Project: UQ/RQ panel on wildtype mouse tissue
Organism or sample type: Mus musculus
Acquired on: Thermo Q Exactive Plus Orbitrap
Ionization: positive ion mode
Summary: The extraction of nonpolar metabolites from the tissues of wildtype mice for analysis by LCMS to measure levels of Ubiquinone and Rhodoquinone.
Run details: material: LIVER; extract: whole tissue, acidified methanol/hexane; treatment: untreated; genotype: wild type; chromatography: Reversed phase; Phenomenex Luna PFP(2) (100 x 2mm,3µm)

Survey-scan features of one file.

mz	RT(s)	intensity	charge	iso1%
853.725	361	2.4e4	1	48
780.543	361	2.4e4	-	-
809.581	361	2.0e4	-	-
610.589	362	3.7e4	-	-
940.739	362	3.6e4	-	-
788.521	362	2.4e4	1	73
621.427	362	2.4e4	-	-
665.583	362	1.6e4	-	-
965.724	363	1.7e4	-	-
955.723	365	3.8e4	1	57
788.497	365	2.0e4	-	-
858.658	365	1.7e4	-	-
950.838	366	2.1e4	-	-
899.775	367	2.4e4	-	-
801.589	367	2.2e4	-	-
659.520	367	1.8e4	-	-
834.587	367	1.7e4	-	-
929.723	367	4.0e4	-	-
673.495	367	2.5e4	-	-
744.562	368	1.7e4	-	-
666.606	368	3.4e4	-	-
979.771	368	3.1e4	1	73
974.826	368	3.0e4	1	72
634.569	368	2.8e4	-	-
642.603	368	1.8e4	-	-
835.585	369	1.7e4	-	-
995.741	370	4.9e4	1	73
623.507	370	2.3e4	-	-
799.568	370	2.2e4	-	-
626.583	371	2.2e4	-	-
649.439	371	1.6e4	-	-
726.457	372	3.5e4	-	-
835.598	372	1.9e4	-	-
808.584	372	1.9e4	-	-
961.714	372	1.9e4	-	-
781.548	372	1.8e4	-	-
959.685	372	1.7e4	-	-
745.541	372	1.7e4	-	-
767.523	372	1.6e4	-	-
667.610	372	1.6e4	-	-
654.605	372	3.0e4	1	53
657.511	372	2.8e4	-	-
903.751	372	2.3e4	-	-
834.602	372	1.8e4	-	-
636.590	373	3.1e4	1	42
879.650	373	3.1e4	1	51
787.619	373	2.5e4	-	-
635.456	373	2.0e4	-	-
648.471	373	1.6e4	-	-
737.543	373	2.6e4	-	-
916.684	373	2.4e4	-	-
694.637	373	2.4e4	-	-
840.680	373	1.7e4	-	-
809.590	375	2.2e4	-	-
888.764	375	2.1e4	-	-
675.501	375	1.8e4	-	-
674.502	375	1.7e4	-	-
647.471	376	3.7e4	-	-
879.626	376	3.3e4	-	-
855.638	376	3.0e4	-	-
942.719	376	2.7e4	-	-
890.664	376	2.4e4	-	-
835.592	376	2.3e4	1	79
775.575	376	2.2e4	-	-
801.589	376	2.0e4	-	-
973.732	376	2.0e4	-	-
793.577	376	1.9e4	-	-
797.550	376	1.9e4	-	-
965.713	376	1.8e4	-	-
859.672	376	1.8e4	-	-
746.559	376	1.7e4	-	-
825.593	376	1.6e4	-	-
751.523	376	1.6e4	-	-
811.586	376	3.1e4	-	-
855.623	376	2.1e4	-	-
757.580	376	1.9e4	-	-
675.510	376	1.7e4	-	-
632.490	376	1.6e4	-	-
724.456	376	1.6e4	-	-
724.438	377	2.1e4	1	71
649.532	378	4.8e4	-	-
905.676	378	4.5e4	-	-
673.488	378	2.8e4	-	-
979.773	378	2.3e4	1	60
888.743	378	1.8e4	-	-
987.715	378	1.7e4	-	-
621.435	378	2.7e4	-	-
783.571	378	2.3e4	-	-
899.774	378	2.2e4	-	-
650.523	378	2.1e4	-	-
619.436	378	2.0e4	-	-
698.435	378	2.0e4	-	-
956.752	378	1.7e4	-	-
750.653	379	4.0e4	1	67
672.519	379	2.0e4	-	-
698.424	379	2.0e4	-	-
821.596	379	1.8e4	-	-
934.218	379	1.6e4	1	63
600.471	379	2.1e4	-	-
985.696	380	2.3e4	-	-
